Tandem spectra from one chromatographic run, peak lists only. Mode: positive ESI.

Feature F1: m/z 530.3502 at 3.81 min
85.063 / 16%, 103.088 / 13%, 104.055 / 13%, 117.089 / 25%, 123.075 / 12%, 126.102 / 13%, 129.097 / 15%, 140.071 / 15%, 147.100 / 15%, 147.119 / 16%, 183.163 / 15%, 191.132 / 14%, 192.077 / 12%, 200.018 / 12%, 217.035 / 14%, 221.069 / 20%, 257.958 / 16%, 268.130 / 15%, 280.163 / 14%, 283.035 / 12%, 301.097 / 12%, 302.216 / 15%, 303.118 / 14%, 323.203 / 12%, 337.138 / 12%, 372.281 / 11%, 399.213 / 15%, 406.123 / 13%, 469.184 / 13%, 477.331 / 18%, 495.274 / 12%, 497.236 / 13%, 511.284 / 12%, 528.033 / 20%, 528.110 / 16%, 530.355 / 100%

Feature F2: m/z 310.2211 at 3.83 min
85.061 / 28%, 95.083 / 32%, 103.075 / 54%, 111.114 / 26%, 123.079 / 30%, 125.104 / 42%, 127.079 / 44%, 127.110 / 35%, 131.084 / 31%, 147.113 / 30%, 148.083 / 28%, 158.125 / 29%, 165.105 / 31%, 178.169 / 26%, 180.141 / 30%, 188.111 / 30%, 189.128 / 26%, 198.094 / 29%, 207.140 / 30%, 211.169 / 30%, 215.141 / 26%, 215.179 / 30%, 218.161 / 26%, 227.162 / 29%, 235.149 / 27%, 248.907 / 28%, 255.133 / 34%, 257.195 / 31%, 275.158 / 31%, 275.200 / 46%, 275.230 / 41%, 291.159 / 27%, 291.218 / 29%, 293.213 / 45%, 293.237 / 35%, 308.219 / 100%

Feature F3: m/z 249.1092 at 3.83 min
99.045 / 37%, 157.092 / 35%, 158.000 / 17%, 167.080 / 29%, 171.071 / 50%, 178.079 / 17%, 183.047 / 34%, 183.136 / 23%, 205.045 / 34%, 208.083 / 23%, 222.069 / 9%, 231.139 / 28%, 233.071 / 42%, 249.113 / 100%

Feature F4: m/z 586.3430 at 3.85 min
89.062 / 32%, 113.057 / 30%, 125.104 / 35%, 133.085 / 59%, 143.105 / 29%, 146.101 / 37%, 153.054 / 34%, 155.070 / 70%, 156.074 / 32%, 159.106 / 34%, 165.087 / 41%, 166.079 / 29%, 173.079 / 72%, 179.043 / 31%, 179.104 / 31%, 180.012 / 33%, 217.108 / 54%, 217.149 / 32%, 243.089 / 41%, 243.127 / 43%, 254.074 / 39%, 254.156 / 30%, 261.106 / 31%, 261.132 / 45%, 298.131 / 39%, 305.165 / 34%, 306.088 / 31%, 321.126 / 30%, 368.172 / 33%, 369.201 / 37%, 437.132 / 37%, 445.145 / 31%, 523.324 / 35%, 536.325 / 46%, 569.320 / 40%, 586.344 / 100%

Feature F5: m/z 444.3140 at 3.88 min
109.099 / 41%, 114.127 / 44%, 135.079 / 53%, 140.141 / 55%, 143.105 / 45%, 164.115 / 49%, 172.079 / 53%, 179.107 / 48%, 192.099 / 45%, 195.059 / 45%, 204.096 / 55%, 213.076 / 46%, 219.980 / 55%, 223.143 / 44%, 237.141 / 43%, 239.084 / 56%, 271.103 / 59%, 297.191 / 51%, 333.201 / 52%, 347.077 / 69%, 357.108 / 48%, 361.157 / 57%, 383.202 / 47%, 393.215 / 53%, 393.267 / 43%, 394.272 / 50%, 396.086 / 42%, 409.282 / 41%, 411.202 / 82%, 411.235 / 51%, 411.674 / 51%, 426.150 / 54%, 429.206 / 100%, 441.144 / 52%, 442.215 / 48%, 444.312 / 45%

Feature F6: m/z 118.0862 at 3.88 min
96.806 / 24%, 118.086 / 100%

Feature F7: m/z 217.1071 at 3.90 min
85.063 / 22%, 99.077 / 16%, 111.043 / 20%, 129.052 / 17%, 129.084 / 15%, 133.924 / 5%, 137.054 / 23%, 137.099 / 17%, 138.967 / 7%, 151.110 / 17%, 152.146 / 17%, 154.969 / 24%, 155.073 / 24%, 157.139 / 21%, 159.129 / 15%, 160.056 / 18%, 165.092 / 24%, 165.125 / 22%, 170.128 / 21%, 173.080 / 70%, 176.026 / 13%, 181.089 / 12%, 183.099 / 32%, 196.102 / 24%, 199.106 / 27%, 203.018 / 13%, 208.077 / 25%, 217.105 / 100%

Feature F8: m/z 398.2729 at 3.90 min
87.079 / 24%, 103.077 / 27%, 107.047 / 17%, 111.003 / 26%, 111.045 / 22%, 119.096 / 18%, 125.095 / 27%, 138.890 / 24%, 147.100 / 40%, 149.106 / 19%, 155.102 / 21%, 157.102 / 28%, 163.078 / 33%, 167.067 / 20%, 183.104 / 31%, 191.128 / 22%, 195.140 / 23%, 205.100 / 22%, 211.096 / 18%, 215.057 / 25%, 219.096 / 24%, 236.174 / 29%, 238.079 / 22%, 239.083 / 28%, 241.051 / 19%, 243.046 / 24%, 243.095 / 26%, 249.073 / 29%, 265.101 / 18%, 291.105 / 18%, 330.116 / 23%, 335.764 / 32%, 341.217 / 21%, 364.251 / 19%, 396.201 / 18%, 398.273 / 100%

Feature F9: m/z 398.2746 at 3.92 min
103.076 / 61%, 103.094 / 26%, 117.096 / 29%, 123.045 / 37%, 124.081 / 34%, 140.068 / 37%, 146.091 / 41%, 147.099 / 63%, 191.130 / 33%, 202.113 / 29%, 209.076 / 27%, 219.152 / 30%, 223.134 / 36%, 239.084 / 29%, 241.106 / 28%, 245.142 / 28%, 253.162 / 31%, 263.056 / 32%, 264.070 / 29%, 267.158 / 31%, 279.188 / 36%, 283.156 / 28%, 287.124 / 29%, 293.135 / 31%, 312.103 / 28%, 337.175 / 25%, 340.175 / 33%, 356.090 / 30%, 364.224 / 45%, 378.246 / 29%, 380.294 / 40%, 381.144 / 38%, 381.187 / 29%, 383.227 / 25%, 396.268 / 26%, 398.274 / 100%

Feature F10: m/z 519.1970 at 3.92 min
111.083 / 11%, 143.094 / 14%, 147.119 / 12%, 157.072 / 14%, 171.089 / 12%, 173.105 / 13%, 183.096 / 11%, 185.162 / 15%, 214.128 / 14%, 215.045 / 11%, 227.158 / 17%, 229.089 / 13%, 230.134 / 12%, 239.098 / 11%, 243.145 / 14%, 249.111 / 10%, 267.161 / 12%, 299.165 / 11%, 301.142 / 12%, 315.145 / 14%, 338.162 / 14%, 347.148 / 13%, 367.087 / 12%, 411.215 / 11%, 417.251 / 11%, 439.101 / 13%, 460.765 / 13%, 477.115 / 14%, 485.304 / 15%, 487.199 / 11%, 498.239 / 11%, 501.105 / 12%, 517.252 / 11%, 517.326 / 11%, 517.629 / 15%, 519.195 / 100%

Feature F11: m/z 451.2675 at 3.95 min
109.099 / 23%, 125.100 / 22%, 128.086 / 20%, 163.068 / 19%, 164.105 / 20%, 173.117 / 23%, 198.139 / 18%, 201.128 / 19%, 217.105 / 19%, 221.078 / 23%, 223.972 / 19%, 227.125 / 33%, 231.136 / 21%, 234.138 / 19%, 235.155 / 25%, 245.134 / 24%, 245.158 / 24%, 247.088 / 25%, 275.146 / 20%, 284.113 / 22%, 286.107 / 20%, 287.093 / 20%, 309.038 / 18%, 355.127 / 23%, 359.211 / 18%, 376.069 / 19%, 376.212 / 21%, 393.224 / 30%, 395.197 / 19%, 417.203 / 19%, 417.254 / 20%, 429.070 / 18%, 431.232 / 33%, 447.123 / 20%, 449.252 / 40%, 451.266 / 100%

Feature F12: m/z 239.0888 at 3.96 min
113.059 / 9%, 115.036 / 12%, 121.072 / 18%, 123.080 / 12%, 125.093 / 14%, 159.016 / 13%, 161.010 / 14%, 162.092 / 14%, 179.110 / 12%, 182.063 / 15%, 193.085 / 14%, 195.062 / 10%, 195.098 / 14%, 203.144 / 11%, 206.078 / 16%, 207.100 / 17%, 218.026 / 7%, 221.155 / 9%, 221.261 / 3%, 221.788 / 4%, 223.949 / 6%, 226.117 / 10%, 236.813 / 10%, 239.092 / 100%

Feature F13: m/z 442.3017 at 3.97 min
101.061 / 20%, 103.075 / 13%, 105.035 / 10%, 105.080 / 10%, 120.941 / 10%, 147.102 / 13%, 157.092 / 13%, 161.061 / 10%, 166.085 / 10%, 177.111 / 11%, 178.124 / 11%, 191.123 / 14%, 203.129 / 10%, 221.140 / 9%, 231.025 / 11%, 239.141 / 12%, 253.166 / 9%, 283.129 / 11%, 298.155 / 10%, 299.141 / 9%, 301.101 / 10%, 346.215 / 10%, 346.256 / 9%, 349.184 / 12%, 369.185 / 10%, 375.194 / 17%, 383.184 / 12%, 405.240 / 14%, 406.215 / 10%, 407.169 / 9%, 409.232 / 10%, 427.243 / 10%, 432.221 / 10%, 439.201 / 10%, 440.203 / 13%, 442.300 / 100%

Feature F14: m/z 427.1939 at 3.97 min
95.056 / 19%, 99.047 / 17%, 109.099 / 24%, 129.109 / 17%, 143.070 / 19%, 165.092 / 19%, 167.067 / 21%, 167.106 / 22%, 177.930 / 20%, 183.109 / 22%, 186.083 / 23%, 186.121 / 21%, 192.116 / 21%, 200.156 / 19%, 206.123 / 19%, 209.073 / 28%, 210.086 / 16%, 239.090 / 17%, 243.157 / 17%, 251.035 / 17%, 251.127 / 19%, 281.179 / 17%, 287.130 / 18%, 357.112 / 21%, 377.311 / 20%, 378.084 / 17%, 381.152 / 23%, 387.144 / 17%, 390.245 / 17%, 391.270 / 23%, 392.222 / 23%, 393.231 / 22%, 393.269 / 22%, 425.211 / 35%, 425.254 / 17%, 427.194 / 100%

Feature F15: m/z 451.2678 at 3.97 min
89.060 / 60%, 125.071 / 68%, 133.101 / 69%, 137.059 / 51%, 149.062 / 53%, 155.108 / 73%, 174.096 / 75%, 178.097 / 59%, 181.121 / 55%, 193.087 / 49%, 210.115 / 53%, 213.114 / 58%, 217.109 / 54%, 223.102 / 65%, 233.075 / 83%, 237.113 / 75%, 239.089 / 50%, 246.136 / 61%, 248.133 / 65%, 260.217 / 61%, 283.170 / 63%, 295.692 / 65%, 335.091 / 57%, 335.183 / 54%, 367.186 / 54%, 390.241 / 53%, 398.249 / 49%, 403.224 / 50%, 429.193 / 56%, 431.188 / 54%, 431.223 / 49%, 432.242 / 49%, 433.214 / 55%, 442.198 / 52%, 449.243 / 84%, 451.267 / 100%

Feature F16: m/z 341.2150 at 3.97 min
103.078 / 34%, 111.045 / 35%, 131.084 / 32%, 133.099 / 42%, 142.059 / 54%, 147.105 / 60%, 153.096 / 61%, 163.091 / 41%, 167.065 / 100%, 171.069 / 44%, 172.118 / 35%, 175.123 / 35%, 185.124 / 46%, 192.089 / 29%, 193.054 / 33%, 194.089 / 30%, 206.063 / 32%, 208.049 / 32%, 211.102 / 48%, 235.134 / 41%, 236.052 / 34%, 236.092 / 37%, 239.089 / 34%, 248.127 / 41%, 258.143 / 31%, 281.146 / 38%, 288.128 / 28%, 289.192 / 35%, 301.239 / 30%, 302.209 / 34%, 305.164 / 32%, 307.227 / 34%, 318.965 / 38%, 323.145 / 35%, 324.215 / 43%, 339.197 / 37%

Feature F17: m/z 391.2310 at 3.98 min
111.080 / 36%, 123.084 / 31%, 147.078 / 25%, 157.092 / 31%, 167.031 / 21%, 168.037 / 27%, 171.102 / 40%, 173.084 / 28%, 177.085 / 31%, 179.107 / 31%, 193.084 / 25%, 203.123 / 25%, 207.143 / 22%, 214.111 / 21%, 217.139 / 25%, 231.124 / 82%, 238.100 / 32%, 246.142 / 33%, 264.096 / 33%, 271.012 / 26%, 276.191 / 23%, 293.246 / 29%, 309.146 / 30%, 319.085 / 22%, 339.168 / 22%, 346.171 / 25%, 355.238 / 28%, 356.228 / 30%, 373.224 / 100%, 373.275 / 26%, 374.225 / 26%, 375.221 / 27%, 375.256 / 25%, 385.156 / 27%, 385.222 / 22%, 389.240 / 22%

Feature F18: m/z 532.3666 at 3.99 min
93.070 / 53%, 103.074 / 55%, 114.104 / 44%, 129.071 / 61%, 140.067 / 45%, 151.073 / 38%, 153.049 / 47%, 154.096 / 57%, 165.087 / 38%, 167.103 / 70%, 175.131 / 46%, 187.074 / 43%, 199.072 / 38%, 207.069 / 43%, 209.157 / 43%, 217.109 / 42%, 247.082 / 39%, 249.092 / 61%, 249.152 / 43%, 251.156 / 100%, 255.156 / 44%, 273.124 / 41%, 281.089 / 39%, 305.140 / 39%, 327.197 / 45%, 341.842 / 38%, 372.247 / 43%, 381.187 / 39%, 391.207 / 52%, 403.108 / 56%, 432.275 / 45%, 445.246 / 43%, 461.322 / 39%, 495.298 / 50%, 498.270 / 51%, 532.369 / 79%

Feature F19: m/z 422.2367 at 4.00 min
125.106 / 56%, 139.110 / 58%, 143.096 / 44%, 151.078 / 55%, 153.089 / 47%, 171.098 / 49%, 177.091 / 45%, 178.071 / 52%, 194.127 / 44%, 199.108 / 69%, 207.106 / 41%, 209.073 / 40%, 213.118 / 100%, 217.144 / 69%, 219.098 / 45%, 221.152 / 53%, 223.122 / 45%, 227.128 / 48%, 233.078 / 39%, 239.092 / 62%, 243.126 / 52%, 243.151 / 55%, 244.134 / 43%, 245.142 / 72%, 261.137 / 38%, 263.147 / 37%, 277.213 / 45%, 372.132 / 49%, 387.197 / 87%, 387.236 / 39%, 387.253 / 41%, 388.209 / 58%, 399.130 / 57%, 403.208 / 41%, 404.262 / 47%, 405.197 / 49%

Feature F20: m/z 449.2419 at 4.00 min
93.066 / 52%, 95.087 / 58%, 107.088 / 78%, 110.067 / 50%, 127.075 / 47%, 127.124 / 53%, 140.144 / 47%, 156.074 / 59%, 167.070 / 59%, 188.106 / 75%, 196.138 / 61%, 196.166 / 52%, 207.098 / 57%, 213.110 / 55%, 227.131 / 52%, 239.083 / 90%, 241.140 / 50%, 245.146 / 69%, 249.108 / 96%, 259.141 / 58%, 267.070 / 49%, 273.071 / 51%, 275.161 / 55%, 291.143 / 66%, 298.145 / 66%, 302.036 / 51%, 316.194 / 53%, 352.192 / 69%, 355.884 / 53%, 375.244 / 52%, 389.189 / 53%, 394.268 / 64%, 396.779 / 58%, 397.210 / 60%, 432.230 / 100%, 447.256 / 88%

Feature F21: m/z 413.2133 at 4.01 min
95.050 / 15%, 99.045 / 14%, 107.085 / 15%, 111.077 / 18%, 113.059 / 18%, 117.053 / 18%, 129.049 / 15%, 139.073 / 19%, 142.047 / 14%, 157.014 / 15%, 167.034 / 14%, 167.180 / 14%, 169.088 / 15%, 171.100 / 20%, 180.141 / 15%, 209.157 / 14%, 217.141 / 16%, 225.107 / 27%, 229.137 / 16%, 239.090 / 18%, 239.119 / 19%, 267.129 / 20%, 277.090 / 14%, 284.157 / 16%, 293.124 / 14%, 325.226 / 16%, 329.207 / 18%, 342.221 / 15%, 344.161 / 16%, 347.148 / 17%, 367.178 / 15%, 377.242 / 15%, 381.260 / 18%, 397.167 / 15%, 411.279 / 19%, 413.213 / 100%

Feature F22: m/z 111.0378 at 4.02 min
87.003 / 78%, 88.028 / 94%, 96.006 / 100%, 99.013 / 71%, 100.029 / 77%, 108.018 / 81%

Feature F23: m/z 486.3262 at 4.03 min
103.073 / 43%, 121.098 / 16%, 127.109 / 16%, 139.075 / 17%, 145.103 / 15%, 157.114 / 16%, 164.077 / 22%, 168.068 / 17%, 177.113 / 19%, 181.081 / 16%, 181.121 / 18%, 192.138 / 21%, 209.160 / 18%, 221.143 / 19%, 227.131 / 15%, 233.123 / 16%, 243.129 / 15%, 261.111 / 23%, 262.161 / 21%, 267.193 / 17%, 270.152 / 21%, 279.166 / 18%, 280.076 / 25%, 283.162 / 17%, 305.226 / 21%, 314.211 / 17%, 315.113 / 15%, 327.183 / 16%, 336.099 / 16%, 347.181 / 16%, 356.240 / 15%, 385.281 / 17%, 389.134 / 17%, 434.178 / 23%, 451.275 / 31%, 486.321 / 100%

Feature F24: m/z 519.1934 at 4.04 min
87.103 / 14%, 117.066 / 17%, 125.095 / 12%, 129.095 / 20%, 134.006 / 14%, 163.070 / 15%, 181.081 / 16%, 191.106 / 15%, 193.082 / 16%, 201.167 / 15%, 233.081 / 12%, 262.132 / 14%, 265.088 / 12%, 267.128 / 12%, 267.156 / 12%, 279.106 / 12%, 279.195 / 13%, 284.194 / 13%, 295.692 / 19%, 324.137 / 15%, 337.150 / 14%, 354.198 / 12%, 383.126 / 17%, 389.189 / 14%, 401.230 / 13%, 437.311 / 12%, 445.233 / 14%, 447.716 / 16%, 455.200 / 13%, 460.168 / 13%, 465.282 / 15%, 465.342 / 14%, 467.145 / 15%, 507.515 / 15%, 516.238 / 12%, 519.194 / 100%

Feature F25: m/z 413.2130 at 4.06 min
87.043 / 22%, 109.068 / 23%, 125.093 / 34%, 129.052 / 20%, 147.114 / 22%, 148.970 / 26%, 155.112 / 23%, 167.039 / 26%, 169.121 / 20%, 183.101 / 26%, 189.116 / 21%, 193.119 / 22%, 195.101 / 22%, 204.818 / 19%, 207.140 / 33%, 211.131 / 22%, 227.126 / 23%, 229.769 / 18%, 235.091 / 24%, 241.100 / 18%, 251.155 / 19%, 251.180 / 28%, 261.154 / 21%, 264.083 / 22%, 265.111 / 18%, 271.169 / 24%, 301.218 / 26%, 338.114 / 21%, 359.192 / 18%, 363.212 / 18%, 379.252 / 19%, 381.268 / 19%, 393.223 / 19%, 397.167 / 20%, 411.275 / 21%, 413.213 / 100%

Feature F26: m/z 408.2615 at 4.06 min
97.100 / 32%, 98.100 / 30%, 107.086 / 44%, 111.116 / 37%, 115.114 / 37%, 129.091 / 30%, 137.061 / 36%, 140.075 / 37%, 146.948 / 37%, 159.086 / 32%, 171.123 / 33%, 173.048 / 35%, 178.097 / 33%, 189.108 / 32%, 191.065 / 33%, 199.134 / 28%, 203.130 / 33%, 204.138 / 41%, 206.097 / 32%, 221.110 / 32%, 225.107 / 43%, 227.128 / 32%, 228.128 / 29%, 231.118 / 30%, 241.103 / 34%, 245.164 / 37%, 251.127 / 34%, 281.175 / 41%, 349.258 / 39%, 357.156 / 28%, 372.243 / 30%, 373.219 / 100%, 390.221 / 30%, 391.171 / 29%, 391.238 / 53%, 406.191 / 29%

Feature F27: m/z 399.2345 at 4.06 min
123.122 / 55%, 129.073 / 43%, 140.146 / 42%, 146.058 / 35%, 153.091 / 38%, 173.121 / 50%, 199.131 / 55%, 201.133 / 33%, 215.025 / 50%, 217.144 / 57%, 219.170 / 39%, 220.204 / 51%, 227.170 / 50%, 240.126 / 40%, 249.108 / 41%, 256.093 / 48%, 267.047 / 34%, 271.179 / 45%, 279.232 / 42%, 285.180 / 47%, 296.102 / 38%, 319.128 / 37%, 321.198 / 40%, 334.232 / 32%, 336.150 / 37%, 345.221 / 42%, 355.175 / 35%, 366.192 / 34%, 370.132 / 48%, 372.266 / 43%, 383.202 / 50%, 383.242 / 33%, 384.230 / 55%, 397.215 / 40%, 397.278 / 38%, 399.238 / 100%

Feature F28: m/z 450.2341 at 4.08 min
119.998 / 7%, 139.110 / 6%, 149.059 / 7%, 151.100 / 7%, 155.011 / 6%, 155.070 / 64%, 156.073 / 10%, 159.114 / 6%, 167.106 / 8%, 173.081 / 18%, 174.089 / 7%, 199.095 / 13%, 217.104 / 15%, 239.086 / 6%, 244.184 / 6%, 261.133 / 9%, 292.185 / 6%, 295.152 / 7%, 309.141 / 6%, 311.215 / 7%, 333.132 / 6%, 333.164 / 6%, 345.156 / 13%, 354.265 / 6%, 355.734 / 7%, 363.200 / 5%, 389.177 / 31%, 389.212 / 6%, 395.259 / 6%, 415.218 / 6%, 433.206 / 100%, 433.267 / 9%, 434.209 / 50%, 435.210 / 11%, 436.879 / 7%, 450.232 / 29%

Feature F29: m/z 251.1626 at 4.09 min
109.064 / 40%, 109.101 / 26%, 114.061 / 44%, 117.087 / 22%, 123.073 / 33%, 129.048 / 46%, 131.002 / 36%, 135.116 / 50%, 151.113 / 54%, 157.102 / 37%, 167.101 / 38%, 169.122 / 38%, 173.124 / 42%, 174.208 / 39%, 175.111 / 55%, 194.110 / 28%, 206.149 / 32%, 215.141 / 37%, 219.072 / 35%, 231.006 / 30%, 232.125 / 36%, 234.159 / 30%, 242.120 / 55%, 251.162 / 100%

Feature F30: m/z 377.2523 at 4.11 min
91.058 / 51%, 95.083 / 41%, 97.102 / 46%, 109.060 / 34%, 126.097 / 49%, 133.067 / 29%, 143.113 / 44%, 149.093 / 31%, 156.107 / 44%, 159.001 / 28%, 160.126 / 34%, 169.088 / 31%, 185.046 / 29%, 191.103 / 40%, 199.133 / 49%, 210.176 / 29%, 213.166 / 34%, 217.146 / 67%, 237.165 / 30%, 263.072 / 39%, 267.216 / 27%, 269.166 / 28%, 277.179 / 26%, 280.106 / 36%, 285.207 / 33%, 305.056 / 49%, 307.185 / 27%, 313.203 / 53%, 314.201 / 41%, 319.156 / 27%, 341.291 / 27%, 357.250 / 31%, 359.246 / 100%, 360.249 / 51%, 361.199 / 46%, 375.221 / 32%

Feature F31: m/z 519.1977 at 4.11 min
96.051 / 8%, 103.079 / 8%, 131.086 / 8%, 133.099 / 8%, 160.937 / 6%, 165.087 / 8%, 177.138 / 6%, 181.054 / 6%, 217.120 / 6%, 246.919 / 6%, 251.079 / 6%, 256.046 / 6%, 261.103 / 8%, 262.106 / 6%, 275.131 / 9%, 279.036 / 7%, 280.070 / 7%, 285.143 / 8%, 287.181 / 6%, 299.055 / 8%, 303.077 / 7%, 315.198 / 9%, 321.027 / 8%, 362.125 / 6%, 421.289 / 6%, 440.289 / 7%, 441.157 / 6%, 465.226 / 8%, 489.179 / 6%, 499.139 / 6%, 503.251 / 7%, 509.492 / 9%, 517.153 / 19%, 517.203 / 8%, 517.251 / 6%, 519.194 / 100%

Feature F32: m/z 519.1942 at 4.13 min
133.088 / 6%, 147.098 / 5%, 151.076 / 6%, 167.101 / 5%, 169.103 / 6%, 181.052 / 7%, 183.101 / 5%, 195.120 / 6%, 205.131 / 7%, 207.098 / 5%, 218.091 / 6%, 228.076 / 6%, 229.004 / 5%, 232.074 / 5%, 233.084 / 5%, 244.070 / 5%, 251.083 / 5%, 267.167 / 6%, 273.068 / 5%, 299.048 / 5%, 304.210 / 6%, 325.141 / 6%, 326.144 / 5%, 361.107 / 6%, 365.242 / 5%, 374.859 / 7%, 399.170 / 8%, 434.207 / 5%, 449.223 / 5%, 475.207 / 5%, 483.266 / 5%, 495.274 / 5%, 512.616 / 6%, 517.148 / 5%, 517.178 / 5%, 519.194 / 100%

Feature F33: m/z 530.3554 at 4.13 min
89.062 / 12%, 103.077 / 23%, 117.096 / 12%, 125.099 / 14%, 131.079 / 12%, 172.134 / 12%, 181.105 / 12%, 183.143 / 17%, 195.101 / 14%, 207.132 / 13%, 213.071 / 12%, 219.123 / 15%, 235.119 / 16%, 235.161 / 14%, 248.155 / 13%, 259.086 / 12%, 268.058 / 17%, 293.199 / 15%, 301.101 / 12%, 310.217 / 14%, 311.163 / 12%, 321.230 / 14%, 323.089 / 14%, 337.183 / 15%, 357.205 / 12%, 367.994 / 13%, 377.080 / 13%, 425.138 / 13%, 425.302 / 12%, 473.223 / 12%, 491.666 / 18%, 499.255 / 12%, 507.153 / 12%, 527.196 / 17%, 528.180 / 26%, 530.351 / 100%

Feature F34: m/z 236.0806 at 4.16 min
85.063 / 17%, 100.989 / 18%, 105.031 / 9%, 109.066 / 18%, 145.014 / 16%, 152.069 / 21%, 155.070 / 22%, 159.029 / 24%, 163.027 / 35%, 163.073 / 15%, 166.844 / 19%, 175.080 / 13%, 177.040 / 20%, 181.033 / 18%, 183.061 / 18%, 203.114 / 21%, 204.022 / 15%, 214.090 / 24%, 216.058 / 18%, 218.107 / 20%, 236.082 / 100%

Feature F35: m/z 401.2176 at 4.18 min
95.081 / 20%, 97.120 / 14%, 123.078 / 19%, 125.095 / 21%, 139.040 / 17%, 143.106 / 19%, 145.089 / 20%, 150.098 / 14%, 157.084 / 15%, 163.113 / 12%, 167.070 / 14%, 175.070 / 13%, 175.099 / 37%, 184.109 / 19%, 188.073 / 15%, 197.122 / 13%, 201.111 / 23%, 202.119 / 13%, 213.118 / 30%, 219.099 / 17%, 227.130 / 14%, 228.097 / 18%, 228.128 / 15%, 235.164 / 13%, 236.080 / 23%, 240.138 / 16%, 257.157 / 19%, 281.039 / 12%, 285.083 / 21%, 292.168 / 21%, 304.123 / 20%, 325.215 / 15%, 343.115 / 13%, 383.235 / 14%, 384.216 / 16%, 401.216 / 100%

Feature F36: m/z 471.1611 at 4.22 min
102.087 / 16%, 121.105 / 9%, 133.085 / 21%, 135.083 / 13%, 147.119 / 17%, 155.048 / 16%, 161.089 / 22%, 165.085 / 15%, 177.101 / 12%, 209.154 / 11%, 213.111 / 14%, 241.153 / 17%, 251.123 / 12%, 257.094 / 16%, 258.070 / 8%, 260.121 / 17%, 262.042 / 18%, 264.167 / 15%, 290.194 / 21%, 301.204 / 11%, 303.188 / 13%, 325.197 / 3%, 327.194 / 13%, 335.193 / 18%, 376.011 / 5%, 391.211 / 11%, 396.122 / 16%, 397.238 / 13%, 420.221 / 15%, 427.219 / 17%, 451.256 / 8%, 465.969 / 9%, 469.215 / 8%, 469.301 / 10%, 471.164 / 100%

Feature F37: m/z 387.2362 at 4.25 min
97.061 / 26%, 97.098 / 33%, 98.106 / 31%, 100.077 / 33%, 107.096 / 22%, 121.070 / 23%, 125.096 / 28%, 129.089 / 27%, 137.058 / 22%, 139.115 / 29%, 151.071 / 29%, 167.108 / 29%, 177.054 / 30%, 181.049 / 22%, 183.105 / 30%, 189.116 / 24%, 205.051 / 25%, 215.142 / 25%, 221.048 / 36%, 227.125 / 51%, 231.115 / 28%, 243.129 / 23%, 248.077 / 26%, 275.201 / 23%, 295.364 / 23%, 299.134 / 23%, 301.101 / 21%, 303.146 / 20%, 307.311 / 25%, 323.125 / 20%, 329.030 / 25%, 351.213 / 42%, 369.179 / 34%, 370.228 / 22%, 383.764 / 37%, 387.239 / 100%

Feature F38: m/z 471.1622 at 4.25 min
93.066 / 52%, 102.097 / 63%, 116.072 / 43%, 119.047 / 36%, 123.124 / 54%, 137.061 / 44%, 156.114 / 38%, 163.075 / 35%, 163.108 / 40%, 165.087 / 39%, 183.098 / 36%, 185.105 / 40%, 213.120 / 48%, 233.077 / 49%, 234.077 / 46%, 239.144 / 40%, 239.175 / 41%, 251.130 / 48%, 257.087 / 39%, 261.113 / 100%, 283.082 / 39%, 339.245 / 38%, 351.152 / 46%, 355.090 / 40%, 397.175 / 33%, 417.227 / 34%, 421.212 / 44%, 425.027 / 36%, 435.242 / 52%, 435.271 / 55%, 452.034 / 33%, 453.247 / 42%, 454.212 / 37%, 459.064 / 48%, 469.230 / 38%, 471.158 / 64%

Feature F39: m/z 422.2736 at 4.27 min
96.984 / 17%, 97.098 / 18%, 117.111 / 22%, 125.093 / 21%, 127.057 / 26%, 157.122 / 17%, 161.121 / 26%, 171.100 / 36%, 175.149 / 21%, 185.086 / 19%, 185.122 / 23%, 187.039 / 23%, 189.115 / 23%, 192.066 / 21%, 199.137 / 20%, 207.138 / 22%, 217.137 / 32%, 227.129 / 22%, 245.139 / 62%, 251.101 / 18%, 260.156 / 21%, 263.086 / 22%, 264.099 / 21%, 266.096 / 22%, 309.213 / 19%, 311.159 / 23%, 313.207 / 17%, 361.233 / 28%, 369.232 / 66%, 369.265 / 18%, 385.117 / 19%, 386.183 / 20%, 387.241 / 100%, 387.301 / 20%, 402.218 / 18%, 405.274 / 18%

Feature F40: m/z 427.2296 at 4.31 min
101.061 / 12%, 107.083 / 12%, 113.059 / 9%, 127.113 / 11%, 148.030 / 9%, 155.107 / 9%, 197.013 / 8%, 217.138 / 9%, 227.132 / 15%, 237.110 / 9%, 245.037 / 8%, 251.164 / 9%, 257.141 / 7%, 267.132 / 10%, 269.156 / 8%, 281.146 / 15%, 285.190 / 10%, 308.050 / 8%, 311.163 / 8%, 318.181 / 8%, 352.148 / 9%, 365.200 / 10%, 365.941 / 10%, 369.192 / 10%, 373.241 / 10%, 375.210 / 13%, 375.245 / 8%, 376.659 / 7%, 389.224 / 11%, 390.237 / 10%, 407.190 / 9%, 409.232 / 10%, 425.221 / 24%, 425.256 / 8%, 425.287 / 9%, 427.229 / 100%

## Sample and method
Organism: Homo sapiens
Acquired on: maXis
Run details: extract: ethanol-water (1:1); clinical group: psoriasis; method: C18 reverse phase, ESI positive, maXis; material: skin swab
Study: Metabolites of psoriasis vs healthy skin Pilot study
